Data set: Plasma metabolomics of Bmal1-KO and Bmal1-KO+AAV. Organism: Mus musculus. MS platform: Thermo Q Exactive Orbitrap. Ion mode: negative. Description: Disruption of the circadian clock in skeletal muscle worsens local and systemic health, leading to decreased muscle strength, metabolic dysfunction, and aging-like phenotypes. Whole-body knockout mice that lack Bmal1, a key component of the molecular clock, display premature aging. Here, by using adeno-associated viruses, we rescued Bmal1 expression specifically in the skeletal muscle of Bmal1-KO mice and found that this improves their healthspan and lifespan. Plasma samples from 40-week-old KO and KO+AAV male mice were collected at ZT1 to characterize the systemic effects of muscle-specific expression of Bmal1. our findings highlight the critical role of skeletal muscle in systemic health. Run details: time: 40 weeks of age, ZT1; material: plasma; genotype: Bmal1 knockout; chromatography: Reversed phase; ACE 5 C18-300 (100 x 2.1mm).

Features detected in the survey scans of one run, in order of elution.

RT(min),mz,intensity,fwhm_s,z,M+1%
6.20,298.104,1.2e5,7,-,-
6.22,128.035,6.1e5,4,1,6
6.22,244.025,2.8e5,3,1,8
6.22,396.032,1.6e5,2,1,15
6.22,255.062,2.0e5,3,1,12
6.22,188.092,1.7e5,3,1,8
6.23,326.051,2.6e5,3,1,16
6.23,90.027,1.1e5,4,-,-
6.23,325.115,1.0e5,3,1,14
6.24,343.162,2.7e5,2,1,16
6.25,199.022,1.7e5,4,1,7
6.25,327.083,1.7e5,3,1,14
6.26,269.021,1.1e5,4,-,-
6.27,276.085,1.5e5,2,-,-
6.28,271.093,2.3e5,3,1,14
6.28,254.114,2.2e5,2,1,12
6.28,218.012,1.7e5,2,1,12
6.28,181.036,1.1e5,2,-,-
6.28,299.067,2.0e5,3,-,-
6.28,295.103,1.4e5,3,1,11
6.29,222.030,3.6e5,5,1,16
6.29,169.088,2.8e5,4,-,-
6.30,203.002,7.8e5,3,1,11
6.30,238.079,7.4e5,4,-,-
6.30,300.046,7.3e5,6,-,-
6.30,445.119,3.4e5,4,-,-
6.30,248.033,3.2e5,4,1,11
6.30,689.285,2.7e5,4,1,40
6.30,162.023,2.4e5,3,-,-
6.30,345.129,2.0e5,2,1,16
6.30,215.103,1.5e5,3,-,-
6.30,570.212,1.3e5,4,1,28
6.30,564.192,6.1e5,4,1,34
6.30,117.019,4.1e5,4,-,-
6.30,127.040,2.7e5,3,-,-
6.30,214.072,2.7e5,3,-,-
6.30,196.061,2.1e5,3,-,-
6.30,413.102,2.0e5,4,1,23
6.30,210.077,1.7e5,3,-,-
6.30,157.044,1.4e5,3,-,-
6.30,470.078,1.1e5,3,1,30
6.30,72.008,9.8e4,3,-,-
6.30,103.003,9.5e4,53,-,-
6.31,180.066,4.3e5,3,1,14
6.31,262.002,3.9e5,4,1,10
6.31,712.218,3.2e5,3,1,44
6.31,247.075,2.9e5,2,1,12
6.31,429.074,1.6e5,3,1,25
6.31,278.051,1.5e5,6,1,27
6.31,464.203,1.1e5,2,1,28
6.31,419.119,4.7e5,4,1,21
6.31,357.152,2.3e5,4,-,-
6.31,100.004,2.3e5,76,-,-
6.31,164.289,2.2e5,2,1,12
6.31,260.059,1.6e5,4,1,9
6.31,329.150,1.4e5,3,1,27
6.31,90.027,1.4e5,7,-,-
6.31,224.027,1.2e5,5,-,-
6.31,211.028,1.1e5,2,-,-
6.31,294.029,4.9e5,5,-,-
6.31,206.996,4.2e5,3,1,7
6.31,164.291,1.8e5,3,1,15
6.31,84.008,1.6e5,80,-,-
6.31,163.850,1.6e5,3,-,-
6.31,72.992,1.5e5,70,-,-
6.31,397.124,1.2e5,4,-,-
6.32,234.064,1.3e5,5,-,-
6.32,162.056,1.3e5,4,-,-
6.32,236.092,2.5e5,3,1,12
6.32,310.001,1.4e5,6,-,-
6.32,163.856,1.2e5,3,-,-
6.32,301.049,9.7e4,5,1,15
6.32,344.134,2.2e5,5,-,-
6.32,487.106,1.3e5,4,-,-
6.32,225.088,1.1e5,2,-,-
6.33,96.969,1.2e5,151,-,-
6.33,188.002,1.1e5,3,-,-
6.33,249.049,1.8e5,5,1,14
6.33,368.033,1.7e5,6,-,-
6.33,197.049,1.4e5,3,1,15
6.33,333.106,9.8e4,2,1,21
6.33,270.109,1.1e5,6,-,-
6.34,75.008,2.3e5,443,-,-
6.34,187.061,1.4e5,3,1,11
6.35,315.083,6.4e5,2,1,14
6.35,434.156,4.9e5,2,1,22
6.35,269.077,2.9e5,2,1,11
6.35,137.035,2.8e5,2,1,7
6.35,305.054,2.0e5,2,-,-
6.36,383.070,1.6e5,2,1,16
6.36,466.171,4.9e5,2,1,23
6.36,359.109,1.6e5,2,1,17
6.37,344.039,2.9e5,2,-,-
6.38,337.069,7.2e5,3,1,15
6.38,391.124,4.6e5,3,1,18
6.38,301.092,4.4e5,3,1,14
6.38,161.082,2.1e5,3,1,8
6.38,268.093,1.1e5,3,1,8
6.38,186.077,1.0e5,3,-,-
6.39,415.085,2.4e5,3,1,18
6.39,257.077,1.9e5,3,1,13
6.39,90.027,1.2e5,2,-,-
6.40,229.046,6.5e5,3,1,9
6.40,141.019,1.7e5,3,1,6
6.40,251.028,1.1e5,3,1,11
6.41,340.103,6.9e5,3,1,17
6.41,326.124,4.1e5,4,1,18
6.42,236.092,1.2e5,4,1,14
6.42,210.077,2.3e5,2,1,11
6.43,198.936,1.0e5,85,-,-
6.43,297.072,9.7e4,4,1,15
6.44,90.027,1.1e5,3,-,-
6.47,220.064,6.7e5,3,1,9
6.47,154.998,6.5e5,3,1,6
6.47,288.052,1.1e5,3,1,10
6.48,293.054,9.8e4,2,-,-
6.48,257.077,4.6e5,3,1,11
6.48,285.061,4.3e5,3,1,13
6.48,303.083,1.2e5,3,1,12
6.49,90.027,1.1e5,4,-,-
6.49,157.061,9.5e4,3,-,-
6.49,315.071,2.5e5,3,-,-
6.49,202.018,1.0e5,4,1,12
6.50,301.056,1.0e5,3,1,17
6.51,156.066,1.5e5,3,1,9
6.51,374.077,1.3e5,2,1,18
6.53,90.027,1.1e5,2,-,-
6.53,292.086,1.1e5,3,1,14
6.53,168.030,1.2e5,3,1,10
6.53,224.999,1.2e5,15,1,6
6.54,190.051,7.9e5,3,1,12
6.54,157.011,4.4e5,20,-,-
6.54,275.065,3.5e5,3,1,12
6.54,201.038,1.3e5,11,1,8
6.55,254.114,2.1e5,2,1,11
6.57,229.119,2.8e5,3,1,11
6.58,158.082,5.0e5,3,1,9
6.58,239.078,3.3e5,3,1,10
6.58,172.040,3.3e5,4,1,16
6.58,269.077,1.3e5,3,1,11
6.58,90.027,1.0e5,4,-,-
6.58,275.054,9.7e4,2,1,11
6.59,207.931,1.1e5,66,-,-
6.60,187.061,1.1e5,3,1,10
6.61,283.068,5.1e5,2,1,12
6.61,311.123,1.0e5,5,1,17
6.61,209.056,1.6e5,3,1,10
6.62,205.071,1.4e5,2,1,10
6.64,169.062,7.0e5,4,1,8
6.64,301.092,2.0e5,3,1,16
6.64,347.097,1.8e5,2,1,17
6.64,303.083,4.5e5,3,1,12
6.64,285.072,1.3e5,3,1,13
6.65,213.051,8.2e5,4,1,9
6.65,264.000,2.1e5,3,1,10
6.65,295.000,1.9e5,4,1,11
6.65,273.018,1.4e5,4,1,9
6.65,371.070,1.3e5,2,1,12
6.65,293.054,1.2e5,3,1,13
6.65,90.027,1.1e5,2,-,-
6.65,191.082,1.0e5,10,1,14
6.66,243.134,6.3e5,3,1,12
6.66,309.016,1.2e5,3,1,12
6.67,301.056,5.3e5,2,1,14
6.68,225.087,1.7e5,2,1,12
6.68,161.082,1.6e5,3,1,9
6.68,331.114,5.2e5,3,1,14
6.68,336.072,5.1e5,2,1,18
6.68,149.024,4.7e5,5,1,9
6.68,355.075,4.4e5,3,1,14
6.68,131.071,1.4e5,3,-,-
6.68,330.116,1.2e5,3,-,-
6.69,460.193,5.3e5,2,1,22
6.69,354.078,2.4e5,3,-,-
6.69,125.035,1.6e5,6,-,-
6.69,276.062,1.5e5,2,-,-
6.69,88.040,9.9e4,2,-,-
6.69,437.213,2.8e5,2,1,20
6.69,459.195,2.0e5,2,-,-
6.69,254.079,1.4e5,2,1,11
6.69,214.072,1.3e5,2,1,9
6.69,90.027,1.1e5,8,-,-
6.70,173.986,1.6e5,3,-,-
6.70,141.030,1.1e5,71,-,-
6.70,424.135,2.5e5,2,1,21
6.71,88.003,1.6e5,96,-,-
6.71,138.056,5.9e5,3,1,8
6.71,250.033,4.8e5,3,1,9
6.73,298.104,4.9e5,3,1,13
6.73,219.077,1.1e5,3,1,11
6.73,150.983,9.8e4,85,-,-
6.75,281.089,1.9e5,2,1,12
6.75,225.051,1.0e5,2,1,9
6.75,296.099,3.4e5,3,1,12
6.76,342.082,4.7e5,3,1,16
6.77,338.088,4.7e5,2,1,18
6.78,263.022,9.9e4,3,1,11
6.78,167.035,2.3e5,3,1,8
6.78,201.023,1.4e5,3,1,11
6.80,327.094,2.0e5,2,1,13
